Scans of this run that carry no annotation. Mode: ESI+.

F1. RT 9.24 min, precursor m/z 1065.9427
1065.938:323
675.663:284
658.632:31
640.624:698
408.309:47
391.282:1000
360.349:43
279.158:57
261.145:27
167.034:26
149.023:88

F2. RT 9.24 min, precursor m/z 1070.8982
1070.896:849
680.618:1000
413.265:912

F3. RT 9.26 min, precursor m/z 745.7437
745.739:1000
686.632:6
685.629:39
685.479:10
685.415:10
680.628:60
679.607:17
641.632:35
640.631:9
326.281:7
88.114:289
88.077:45

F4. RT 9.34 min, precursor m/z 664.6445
664.646:1000
647.542:17
646.553:5
629.535:81
608.394:101
607.389:11
552.334:76
551.326:21
496.268:76
495.265:27
440.204:17
439.199:12
377.254:9

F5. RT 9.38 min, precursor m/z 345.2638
345.265:76
328.080:275
327.255:29
309.245:44
285.167:1000
284.919:26
277.217:22
262.982:50
229.104:99
181.013:93
165.006:30
155.031:157

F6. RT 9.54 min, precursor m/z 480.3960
480.396:1000
463.380:32
462.249:78
372.964:17
281.050:21
167.992:73
90.122:24
89.115:272
88.113:710

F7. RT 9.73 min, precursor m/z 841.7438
841.742:1000
794.555:115
776.537:99
764.505:137
503.105:72
446.120:136
445.121:303
430.089:109
429.089:336
372.104:250
371.101:712
357.070:53
356.069:253
355.070:773
342.017:75
341.018:259
297.085:150
282.050:94
281.052:373
267.000:131
223.063:157
207.034:89

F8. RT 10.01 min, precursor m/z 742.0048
742.006:1000
659.928:104
577.848:268
576.843:10

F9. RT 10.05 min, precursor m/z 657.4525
640.429:360
622.542:45
622.474:34
622.420:586
610.383:45
597.231:55
597.154:33
592.377:1000
580.340:223
550.288:222
496.440:141
468.403:29
440.379:355
439.379:203
413.270:28
412.356:82
384.316:62
326.047:24
310.047:350
309.046:341
282.019:102
281.011:98

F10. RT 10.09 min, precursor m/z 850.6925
850.699:756
833.672:160
817.642:43
815.661:1000
799.628:685
787.589:26
785.613:126
773.611:25
730.443:24
547.346:236
533.330:53
295.066:129
281.050:26

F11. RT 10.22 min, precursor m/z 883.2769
883.272:1000
880.445:5
823.122:6
613.897:19
612.886:56
611.878:90
610.872:99
609.868:10
582.842:9
581.832:45
580.828:108
579.823:186
578.815:177
577.812:16

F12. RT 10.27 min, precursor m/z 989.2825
989.280:1000
954.607:28
908.527:61
907.280:79
519.137:46
503.109:96
446.122:52
445.121:350
430.087:45
429.088:340
415.035:28
372.100:82
371.102:612
356.071:62
355.070:623
341.018:202
297.081:77
281.051:212
266.998:89
223.063:55
221.083:28
207.031:26

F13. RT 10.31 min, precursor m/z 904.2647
615.897:585
614.893:448
613.891:160
600.873:41
599.870:1000
598.866:890
597.863:331

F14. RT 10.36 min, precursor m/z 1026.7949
1026.793:1000
519.136:30
504.110:26
503.108:70
446.122:84
445.120:249
430.088:80
429.089:240
373.098:24
372.102:117
371.101:453
357.070:22
356.070:116
355.069:463
342.018:37
341.019:147
297.081:45
282.052:29
281.050:160
266.999:72
223.063:35
221.084:25

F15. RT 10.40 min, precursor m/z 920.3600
920.347:1000
917.412:13
616.902:36
615.897:448
614.894:412
613.891:211
612.885:16

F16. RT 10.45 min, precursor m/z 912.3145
912.314:1000
614.888:6
613.887:34
612.886:77
611.879:129
610.872:176
609.866:251
608.860:277
607.854:235
606.842:20

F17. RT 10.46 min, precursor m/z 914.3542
614.893:28
613.892:198
612.886:444
611.879:766
610.873:1000
609.866:889
608.860:91

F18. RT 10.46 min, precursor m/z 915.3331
915.331:1000
614.895:19
613.891:142
612.885:350
611.879:508
610.873:487
609.866:59

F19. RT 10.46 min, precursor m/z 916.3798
614.896:63
613.891:493
612.885:974
611.878:1000
610.873:152

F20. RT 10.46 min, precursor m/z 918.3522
918.348:1000
915.411:17
615.899:17
614.897:219
613.890:813
612.885:215
611.887:26

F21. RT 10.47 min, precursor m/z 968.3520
949.985:205
924.353:608
908.369:1000
908.267:268
907.331:469
69.045:282

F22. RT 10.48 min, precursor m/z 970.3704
970.380:1000
935.717:93
935.658:70
910.589:252
905.640:137
887.621:34
863.593:89
845.556:524
845.515:66
791.562:96
761.526:63
621.296:38
621.274:19
593.287:56
369.015:15
74.097:29
71.064:90
69.047:104

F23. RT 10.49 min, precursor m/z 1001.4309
1001.433:1000
966.715:14
941.675:54
920.620:119
919.291:113
919.266:78
916.226:53
818.566:50
614.877:65
613.892:22
102.134:22
102.126:71

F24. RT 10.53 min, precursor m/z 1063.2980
1063.303:1000
1004.749:31
1003.315:23
1003.265:111
1003.212:23
923.341:22
923.305:129
920.291:22
920.256:51
503.100:52
445.121:210
429.093:208
372.107:19
371.100:439
355.069:393
341.016:119
297.081:44
281.051:106
267.006:20
266.993:32
223.066:22
221.087:49

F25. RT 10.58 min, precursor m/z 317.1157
317.116:1000
300.139:41
299.159:144
298.884:14
282.251:40
258.248:96
256.963:138
128.952:45
102.126:32
98.980:32

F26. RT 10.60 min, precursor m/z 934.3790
934.382:1000
917.762:164
899.762:136
899.724:16
875.706:12
874.888:12
874.585:56
857.704:85
827.659:89
827.626:13
821.466:11
815.641:13
693.353:14
645.969:13
645.955:17
630.937:27
629.923:465
628.900:34
613.889:217
612.878:26
597.852:13
575.378:13

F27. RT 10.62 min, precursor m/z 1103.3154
1103.315:1000
1086.713:123
1068.680:733
1052.661:121
1043.745:121
1043.699:161
1025.791:160
1022.555:119
1008.610:171
908.522:375
432.078:104
430.097:129
429.090:215
374.103:193
373.084:96
372.094:216
371.092:144
357.075:196
356.074:165
355.057:242
297.089:107
281.039:188

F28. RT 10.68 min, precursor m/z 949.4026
949.402:1000
646.955:14
645.946:184
644.942:332
643.936:16
613.889:99
612.885:167
611.875:9

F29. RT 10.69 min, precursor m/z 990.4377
973.588:1000
909.531:691
59.062:469

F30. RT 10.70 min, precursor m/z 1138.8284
1138.819:1000
1120.769:54
1087.816:30
860.750:38
859.753:54
521.137:30
505.117:29
447.120:33
446.130:29
445.119:152
431.086:50
430.083:33
429.085:145
373.103:70
372.102:64
371.101:216
357.077:56
356.074:87
355.070:213
341.021:52
282.050:42
281.049:95

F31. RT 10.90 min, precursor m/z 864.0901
847.653:1000
579.557:207
62.025:68

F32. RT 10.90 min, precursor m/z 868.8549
581.538:1000
580.536:930
579.533:406

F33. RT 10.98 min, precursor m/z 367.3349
367.337:135
89.116:335
88.113:1000

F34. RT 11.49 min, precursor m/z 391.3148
279.158:80
261.147:22
167.033:123
149.023:1000
113.132:25
71.087:28

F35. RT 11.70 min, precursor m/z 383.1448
383.143:104
301.141:1000

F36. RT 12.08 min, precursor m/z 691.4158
691.415:347
413.266:1000
301.141:323

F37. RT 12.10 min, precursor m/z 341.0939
341.093:1000
324.199:23
323.233:23
301.138:26
297.010:31
296.295:27
281.034:57
280.970:31
280.949:26
280.930:100
229.039:55
228.091:25
220.978:123
203.069:23
182.074:33
174.971:46
167.084:23
165.067:25
152.061:46
118.947:34
102.130:29
88.112:25

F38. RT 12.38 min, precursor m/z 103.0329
103.032:1000
86.007:62
75.101:42
74.098:28
61.086:355
61.050:256
60.083:295
60.047:323
59.993:57
59.071:53
58.069:58

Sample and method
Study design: Macrophages from wild type and RAGE knockout mice were left untreated or exposed to BSA control, palmitate plus oleate, or conditioned media from adipocytes treated with BSA or palmitate plus oleate. The study examines how fatty acids and genotype affect macrophage lipid levels, with 4 replicates per group.
Run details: method: QTOF positive mode; material: lipid standards; run type: standard
Data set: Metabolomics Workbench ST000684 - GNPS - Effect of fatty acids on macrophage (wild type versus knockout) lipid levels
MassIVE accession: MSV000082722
